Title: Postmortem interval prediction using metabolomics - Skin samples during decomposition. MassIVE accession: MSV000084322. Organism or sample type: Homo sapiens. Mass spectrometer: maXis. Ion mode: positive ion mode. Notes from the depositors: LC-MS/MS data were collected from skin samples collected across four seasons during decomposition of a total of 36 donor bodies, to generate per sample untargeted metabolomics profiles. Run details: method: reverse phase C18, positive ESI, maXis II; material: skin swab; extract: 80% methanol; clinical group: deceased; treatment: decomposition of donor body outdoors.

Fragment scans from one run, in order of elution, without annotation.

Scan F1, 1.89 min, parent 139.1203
93.068   14%
113.960   29%
139.123   100%

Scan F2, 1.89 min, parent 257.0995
105.032   14%
105.065   16%
125.105   3%
126.001   19%
128.124   7%
163.073   26%
185.088   8%
193.049   24%
201.044   17%
214.116   12%
215.217   10%
219.194   9%
227.010   15%
231.093   12%
235.050   8%
237.218   4%
239.136   25%
239.162   33%
241.211   3%
255.233   15%
257.101   100%

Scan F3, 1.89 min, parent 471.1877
105.031   8%
116.991   9%
167.009   8%
193.050   12%
233.080   40%
234.090   14%
257.091   8%
261.108   100%
262.104   13%
267.099   12%
267.161   10%
272.074   7%
273.026   7%
274.171   8%
279.055   10%
311.166   8%
337.087   13%
339.003   7%
355.172   7%
371.185   7%
454.131   8%
468.298   7%

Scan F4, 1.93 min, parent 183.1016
81.029   3%
93.068   3%
95.082   7%
99.044   11%
109.097   4%
123.071   4%
125.060   7%
125.095   3%
127.072   8%
137.094   3%
147.068   3%
159.929   3%
159.970   10%
160.989   4%
165.089   24%
165.133   3%
166.084   6%
167.067   5%
167.111   6%
177.975   3%
178.136   3%
183.099   100%

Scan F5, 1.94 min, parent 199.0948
99.086   23%
106.073   19%
158.133   18%
164.117   11%
170.100   17%
181.088   29%
181.120   30%
182.093   33%
183.054   9%
183.093   28%
183.109   29%
187.094   17%
199.092   100%

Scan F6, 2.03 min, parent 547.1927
190.140   6%
233.076   15%
337.106   100%
338.104   29%

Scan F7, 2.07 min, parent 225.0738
99.030   5%
105.017   9%
161.103   8%
162.116   4%
165.023   6%
167.071   8%
167.141   2%
170.843   2%
182.157   6%
186.107   7%
189.088   7%
194.875   3%
206.110   8%
207.183   8%
208.143   5%
225.072   100%

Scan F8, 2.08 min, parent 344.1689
105.032   16%
163.075   100%
164.078   9%
172.013   4%
172.060   82%
173.064   11%
183.061   27%
183.092   4%
211.143   6%
298.160   13%
344.170   75%

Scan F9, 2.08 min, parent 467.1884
122.093   8%
187.147   9%
187.187   8%
188.130   8%
209.177   8%
227.054   9%
249.088   9%
251.046   8%
253.100   8%
261.098   14%
264.129   7%
267.138   8%
304.119   10%
309.074   9%
317.108   9%
321.097   14%
411.273   13%
442.296   8%
449.191   8%
450.004   7%
465.200   21%
467.191   100%

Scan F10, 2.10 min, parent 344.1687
105.003   9%
105.032   18%
108.045   4%
163.075   100%
164.078   16%
172.060   35%
173.068   5%
183.066   5%
298.164   9%

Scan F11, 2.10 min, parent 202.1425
87.019   8%
88.041   7%
112.088   3%
142.125   7%
144.142   8%
151.149   8%
156.141   15%
166.131   10%
168.088   5%
183.097   6%
183.177   8%
184.069   10%
184.130   17%
184.178   7%
185.028   7%
185.112   8%
185.131   6%
186.070   6%
186.126   6%
202.141   100%

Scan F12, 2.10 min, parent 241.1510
96.090   14%
99.049   20%
105.021   10%
116.075   10%
149.095   15%
158.983   8%
163.077   15%
164.088   7%
177.115   9%
177.141   64%
178.135   14%
181.046   6%
181.093   8%
182.072   9%
189.113   10%
197.122   10%
204.138   10%
217.032   15%
223.096   14%
223.141   100%

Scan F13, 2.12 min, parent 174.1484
113.963   5%
118.090   11%
155.060   7%
155.116   11%
156.140   8%
157.124   14%
174.145   100%

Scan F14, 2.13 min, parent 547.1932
233.079   19%
337.042   14%
337.103   100%
338.109   21%

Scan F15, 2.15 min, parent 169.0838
111.040   21%
141.052   15%
151.019   13%
151.066   16%
151.116   14%
152.043   20%
155.007   15%
169.081   100%

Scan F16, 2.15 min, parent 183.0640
93.064   10%
105.031   6%
108.090   6%
109.101   17%
131.973   6%
153.056   17%
154.060   19%
155.103   6%
159.951   6%
159.975   10%
163.991   12%
165.076   9%
165.095   6%
171.042   7%
183.064   100%

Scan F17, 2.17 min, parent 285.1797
85.063   6%
93.069   14%
140.116   6%
151.086   6%
173.075   7%
177.122   9%
185.051   8%
186.087   6%
193.141   8%
208.094   10%
237.162   12%
238.098   6%
249.017   6%
249.121   7%
249.161   10%
250.157   7%
250.182   8%
251.106   7%
266.143   9%
267.176   12%
283.157   15%
285.182   100%

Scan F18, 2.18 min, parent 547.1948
233.079   12%
337.028   5%
337.105   100%
338.105   21%

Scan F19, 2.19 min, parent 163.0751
105.033   17%
163.076   100%

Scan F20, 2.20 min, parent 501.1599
186.120   17%
187.149   13%
187.184   15%
190.147   19%
211.142   16%
239.102   14%
246.048   12%
257.075   11%
261.064   15%
261.116   23%
263.117   13%
264.101   16%
274.135   13%
295.115   16%
302.084   14%
308.158   14%
333.066   14%
358.098   14%
435.155   14%
482.309   13%
486.149   12%
501.166   100%

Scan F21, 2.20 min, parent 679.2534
337.105   55%
338.114   23%
365.134   100%
366.141   31%

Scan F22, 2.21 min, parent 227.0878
91.053   4%
125.054   3%
149.046   3%
150.068   5%
153.095   4%
167.073   4%
167.098   5%
169.039   4%
181.111   4%
191.042   4%
191.108   5%
199.024   5%
199.098   4%
208.102   4%
208.133   6%
209.086   3%
209.167   4%
211.079   6%
211.097   5%
212.095   5%
224.024   3%
227.087   100%

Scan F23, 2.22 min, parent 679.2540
337.105   52%
338.108   9%
365.136   100%
366.142   19%

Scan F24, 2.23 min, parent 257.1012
91.049   11%
103.077   11%
117.091   27%
135.095   15%
135.122   13%
139.114   12%
178.136   13%
191.148   25%
192.156   17%
205.099   10%
219.150   11%
220.153   11%
232.131   10%
237.164   30%
238.160   19%
238.222   12%
239.096   14%
239.137   27%
240.161   11%
242.107   11%
255.121   19%
255.172   100%

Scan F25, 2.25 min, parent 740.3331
184.132   9%
260.148   35%
261.152   5%
262.163   100%
263.167   11%

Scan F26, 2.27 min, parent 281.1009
81.074   64%
93.069   38%
104.104   34%
107.922   62%
109.104   43%
116.054   46%
125.060   45%
173.065   38%
176.044   36%
185.084   100%
204.124   58%
208.066   45%
244.126   36%
263.014   36%
263.086   72%
265.100   54%
265.147   60%
265.256   42%
271.050   45%
275.156   50%
276.085   44%
279.160   64%

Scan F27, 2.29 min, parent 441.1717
167.027   1%
187.077   2%
203.043   3%
204.072   4%
215.103   1%
215.129   2%
217.020   2%
233.079   14%
241.066   1%
257.098   2%
259.058   2%
259.128   2%
264.093   2%
266.111   2%
279.128   2%
285.074   1%
294.030   2%
319.088   2%
337.064   2%
377.116   2%
439.216   2%
441.172   100%

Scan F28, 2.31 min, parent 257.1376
95.038   22%
109.067   18%
129.005   19%
137.059   75%
138.052   18%
163.072   31%
165.098   47%
166.101   19%
175.113   20%
177.093   20%
180.128   16%
183.108   18%
190.080   22%
192.160   23%
198.146   19%
220.218   25%
223.114   32%
231.084   17%
239.092   27%
240.167   22%
255.161   25%
257.135   100%

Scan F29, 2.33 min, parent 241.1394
105.033   10%
109.052   8%
122.062   5%
137.025   6%
163.046   4%
164.074   7%
165.053   5%
166.098   5%
177.082   4%
179.087   5%
179.150   7%
180.174   5%
181.123   9%
185.046   5%
187.082   6%
198.150   6%
205.109   4%
223.104   4%
223.135   5%
225.151   6%
237.222   5%
241.143   100%

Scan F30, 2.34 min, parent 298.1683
105.037   45%
155.042   45%
161.060   45%
167.030   51%
167.068   71%
177.163   50%
192.073   50%
209.077   50%
215.003   47%
219.148   45%
224.087   62%
236.120   45%
238.137   100%
251.243   53%
279.094   58%
279.157   61%
279.231   84%
280.172   49%
281.125   69%
284.105   76%
296.125   45%
296.179   61%

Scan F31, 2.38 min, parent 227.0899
91.046   2%
95.064   2%
109.070   1%
123.042   2%
127.078   2%
140.046   3%
149.050   3%
155.073   12%
173.080   3%
179.063   2%
181.047   27%
181.081   3%
182.030   1%
182.058   1%
191.093   2%
191.134   1%
209.064   5%
209.086   10%
209.153   2%
211.097   3%
211.140   1%
227.088   100%

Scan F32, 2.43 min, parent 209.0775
91.053   17%
94.076   13%
105.035   31%
111.083   17%
135.074   11%
139.112   12%
149.060   98%
164.995   18%
173.094   13%
176.996   18%
177.044   13%
189.055   15%
190.087   25%
190.115   11%
191.101   14%
193.074   12%
193.085   13%
198.078   11%
199.031   13%
201.044   18%
204.053   15%
209.075   100%

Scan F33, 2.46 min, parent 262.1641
95.076   5%
115.079   4%
120.081   5%
172.137   5%
180.111   5%
181.122   6%
182.112   10%
184.128   6%
198.088   4%
200.129   4%
215.010   4%
220.070   5%
221.129   5%
226.129   6%
233.099   4%
236.168   4%
243.124   5%
243.154   4%
244.144   5%
244.995   5%
245.085   5%
262.164   100%

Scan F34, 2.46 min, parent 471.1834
163.085   10%
181.032   14%
181.130   8%
202.087   8%
209.083   8%
234.091   15%
261.106   48%
262.106   18%
281.154   9%
283.112   10%
283.152   17%
301.096   8%
301.142   8%
308.197   10%
375.076   8%
441.229   10%
449.113   9%
468.167   12%
468.226   8%
469.043   9%
469.118   8%
471.183   100%

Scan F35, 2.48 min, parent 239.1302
97.097   6%
105.020   9%
105.039   13%
106.031   6%
117.095   11%
125.080   9%
134.109   11%
163.073   100%
164.072   14%
177.085   7%
179.102   9%
181.079   12%
205.000   12%
205.119   15%
220.183   8%
221.075   6%
221.115   7%
223.098   5%
224.101   12%

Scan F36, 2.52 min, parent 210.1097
85.070   3%
97.024   3%
99.042   4%
105.010   6%
105.034   25%
106.033   3%
111.078   4%
140.967   3%
147.082   5%
149.057   62%
150.056   7%
151.065   3%
152.110   3%
153.088   5%
165.050   4%
165.086   4%
165.134   3%
169.121   6%
174.062   3%
191.103   3%
193.120   7%
210.108   100%

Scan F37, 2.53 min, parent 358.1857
95.019   8%
132.092   9%
163.075   86%
168.065   12%
172.060   92%
173.065   13%
174.074   29%
181.042   9%
181.075   7%
195.064   11%
211.071   7%
221.114   7%
233.065   9%
245.092   7%
252.153   7%
259.167   7%
298.163   7%
312.181   23%
326.158   7%
356.153   7%
356.275   8%
358.181   100%

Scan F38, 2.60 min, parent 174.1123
93.076   9%
99.069   9%
105.027   9%
111.076   24%
113.090   13%
129.023   10%
155.071   12%
155.106   9%
157.091   36%
174.115   100%

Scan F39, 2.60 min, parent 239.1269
96.083   12%
99.046   10%
99.076   11%
105.035   12%
109.069   13%
115.080   10%
118.109   9%
135.082   10%
141.088   9%
158.113   12%
163.012   18%
163.072   100%
164.046   13%
164.080   16%
176.117   10%
179.030   10%
187.102   10%
192.140   9%
193.125   11%
220.107   10%
220.128   17%
221.114   18%

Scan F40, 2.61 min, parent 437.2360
119.073   21%
120.078   24%
157.091   22%
192.105   22%
197.074   33%
227.093   31%
233.080   28%
234.035   31%
244.094   30%
253.137   46%
255.130   30%
261.113   100%
262.111   26%
263.122   83%
265.125   29%
271.114   21%
279.113   21%
281.161   20%
284.138   20%
305.075   24%
308.171   23%
367.198   22%

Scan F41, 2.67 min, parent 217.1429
97.067   11%
105.010   22%
109.099   13%
120.065   10%
131.075   17%
149.016   16%
153.076   14%
163.079   19%
164.103   19%
170.112   8%
171.890   19%
173.121   51%
180.106   12%
181.096   25%
181.125   15%
184.950   12%
189.097   34%
199.105   12%
200.106   17%
201.097   21%
215.028   26%
217.143   100%

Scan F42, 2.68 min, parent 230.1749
87.048   24%
109.101   20%
121.083   24%
137.086   28%
149.095   17%
153.088   39%
155.126   19%
160.995   17%
165.129   22%
172.168   33%
184.144   23%
184.170   69%
193.126   25%
195.101   22%
211.100   23%
211.127   21%
211.149   22%
211.171   19%
212.082   18%
212.151   20%
213.111   41%
230.179   100%

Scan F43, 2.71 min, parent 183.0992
96.080   2%
97.961   1%
105.033   3%
107.085   3%
112.952   3%
123.040   3%
123.110   2%
130.967   1%
137.062   3%
137.096   2%
139.041   3%
155.042   3%
155.067   2%
155.098   2%
157.122   6%
159.958   3%
164.057   3%
165.035   2%
165.058   3%
165.119   1%
177.986   5%
183.099   100%

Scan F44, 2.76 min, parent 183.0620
83.089   4%
95.041   5%
111.042   4%
119.082   3%
123.049   6%
141.927   3%
141.961   6%
147.082   6%
155.070   10%
159.962   4%
164.081   4%
165.091   7%
183.064   100%

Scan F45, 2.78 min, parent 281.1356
105.032   7%
108.038   8%
109.065   8%
155.111   7%
159.063   8%
166.054   8%
182.027   8%
182.065   9%
202.100   8%
219.036   10%
221.154   7%
227.127   7%
245.131   10%
251.147   9%
261.092   8%
262.191   7%
263.241   9%
265.145   22%
265.250   10%
274.110   10%
279.164   11%
281.132   100%

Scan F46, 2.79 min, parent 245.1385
95.043   23%
99.050   22%
109.061   16%
109.105   16%
110.103   21%
123.070   33%
125.089   16%
133.102   21%
152.121   21%
173.031   18%
184.106   19%
185.050   19%
191.145   27%
207.129   17%
209.114   49%
209.155   100%
210.153   20%
211.128   33%
212.138   24%
215.048   23%
227.162   56%
229.136   20%

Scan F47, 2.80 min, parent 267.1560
81.064   3%
100.056   4%
105.059   4%
109.064   3%
122.061   4%
141.100   6%
167.105   5%
181.017   3%
187.078   3%
191.103   3%
197.080   4%
219.095   3%
231.110   3%
231.138   3%
249.107   16%
249.149   5%
250.101   3%
250.125   3%
265.088   3%
265.113   6%
265.139   8%
267.154   100%

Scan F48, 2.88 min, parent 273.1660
83.058   7%
85.096   6%
97.095   6%
114.129   4%
136.111   7%
140.111   6%
157.079   5%
159.051   4%
162.990   4%
163.106   6%
169.023   5%
173.107   5%
185.045   6%
221.116   6%
223.066   4%
237.117   5%
239.112   8%
245.119   6%
257.137   7%
268.078   6%
271.103   5%
273.167   100%

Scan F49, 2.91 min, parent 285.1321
91.055   17%
93.079   16%
99.042   21%
104.074   15%
105.039   15%
126.021   12%
155.101   12%
162.088   16%
180.148   13%
183.124   17%
187.145   14%
191.126   15%
217.117   16%
219.089   13%
265.141   15%
265.222   17%
266.198   14%
267.120   22%
283.112   66%
283.158   32%
283.252   16%
285.129   100%

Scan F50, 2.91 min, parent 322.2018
85.031   12%
86.100   9%
93.070   11%
108.093   13%
121.061   24%
139.015   9%
151.126   9%
175.065   11%
184.131   29%
203.104   10%
217.131   14%
218.118   8%
238.160   9%
249.092   10%
263.134   10%
277.105   9%
287.179   9%
288.184   11%
306.148   12%
307.196   14%
320.088   9%
322.197   100%

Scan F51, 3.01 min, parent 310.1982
121.064   17%
122.064   4%
149.055   3%
153.085   5%
154.087   3%
161.075   3%
161.094   3%
172.133   9%
177.049   3%
177.082   3%
190.136   9%
207.135   3%
208.104   5%
250.182   7%
251.145   3%
251.185   4%
292.150   5%
293.150   3%
293.184   4%
293.219   4%
308.154   7%
310.198   100%

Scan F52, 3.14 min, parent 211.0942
97.028   3%
98.975   7%
99.046   3%
105.028   31%
117.058   4%
124.126   3%
129.070   3%
149.058   70%
150.062   10%
155.045   5%
176.050   4%
182.073   4%
193.100   3%
193.154   3%
195.125   4%
211.093   100%

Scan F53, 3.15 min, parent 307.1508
121.074   2%
163.114   3%
168.139   3%
177.098   2%
177.125   3%
197.069   3%
205.092   3%
207.135   3%
225.112   3%
227.916   3%
229.140   4%
237.094   3%
248.139   3%
260.177   3%
273.200   3%
285.062   3%
289.085   2%
289.145   4%
290.160   3%
291.200   3%
305.140   6%
307.151   100%

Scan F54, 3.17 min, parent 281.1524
95.088   10%
101.065   10%
105.037   14%
107.050   37%
125.093   11%
133.065   28%
134.071   10%
147.067   25%
157.061   10%
159.082   14%
161.099   21%
187.111   35%
191.092   11%
196.080   10%
221.089   10%
244.089   10%
245.147   21%
255.128   10%
263.184   12%
263.218   11%
264.136   10%
281.149   100%

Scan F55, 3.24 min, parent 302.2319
101.055   33%
163.121   33%
169.130   46%
181.104   58%
186.143   37%
219.155   41%
225.105   39%
226.184   35%
242.207   100%
243.228   36%
254.215   33%
256.123   35%
265.176   73%
266.191   33%
266.215   34%
267.145   34%
268.192   40%
273.059   32%
284.112   42%
284.187   34%
285.210   63%
286.174   34%

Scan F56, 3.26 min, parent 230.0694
105.034   85%
145.023   10%
149.043   16%
149.063   27%
150.063   42%
151.062   13%
160.993   36%
163.031   23%
178.997   14%
181.038   11%
196.977   9%
197.015   40%
198.007   8%
207.052   17%
211.098   12%
212.098   68%
212.138   7%
213.106   12%
215.020   47%
216.029   17%
225.056   7%
230.073   100%

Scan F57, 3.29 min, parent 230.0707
105.034   100%
106.043   21%
149.059   41%
150.030   11%
150.062   72%
160.979   14%
160.995   12%
162.972   9%
163.026   14%
179.004   13%
181.036   11%
183.128   11%
191.141   9%
195.135   12%
197.011   38%
211.098   23%
212.100   62%
212.133   9%
213.147   19%
215.020   98%
219.014   10%
230.069   92%

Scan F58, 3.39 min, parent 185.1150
99.083   7%
120.083   8%
121.098   6%
127.038   5%
139.108   5%
152.047   6%
161.972   5%
163.031   7%
163.097   6%
167.074   10%
167.102   9%
173.046   4%
181.022   5%
181.075   6%
185.112   100%

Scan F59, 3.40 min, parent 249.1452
105.026   4%
107.085   4%
108.080   4%
109.100   3%
119.088   5%
122.065   3%
125.026   5%
150.051   4%
159.114   4%
172.078   5%
184.134   29%
191.032   3%
191.108   4%
202.767   5%
204.092   5%
209.054   8%
215.014   10%
220.077   3%
227.104   5%
228.058   3%
233.152   3%
249.145   100%

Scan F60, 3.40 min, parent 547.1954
233.077   16%
337.103   100%
338.105   17%

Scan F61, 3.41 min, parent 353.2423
136.076   5%
164.060   5%
195.102   7%
209.072   6%
221.178   5%
222.070   6%
235.091   13%
236.136   5%
263.206   6%
293.140   6%
307.141   9%
307.247   5%
308.239   5%
317.220   6%
333.200   7%
334.200   7%
335.151   7%
335.184   9%
335.238   15%
343.194   5%
351.210   100%
353.238   85%

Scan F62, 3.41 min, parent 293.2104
93.066   34%
99.014   58%
105.057   31%
109.103   78%
135.080   34%
164.019   34%
167.146   100%
187.115   32%
205.132   69%
209.128   30%
211.137   39%
217.154   50%
238.111   34%
247.184   35%
248.046   30%
273.141   40%
274.198   32%
275.188   31%
276.130   30%
291.102   30%
291.165   83%
291.196   55%

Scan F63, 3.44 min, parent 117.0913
75.029   3%
87.042   4%
89.062   11%
99.082   4%
117.089   100%
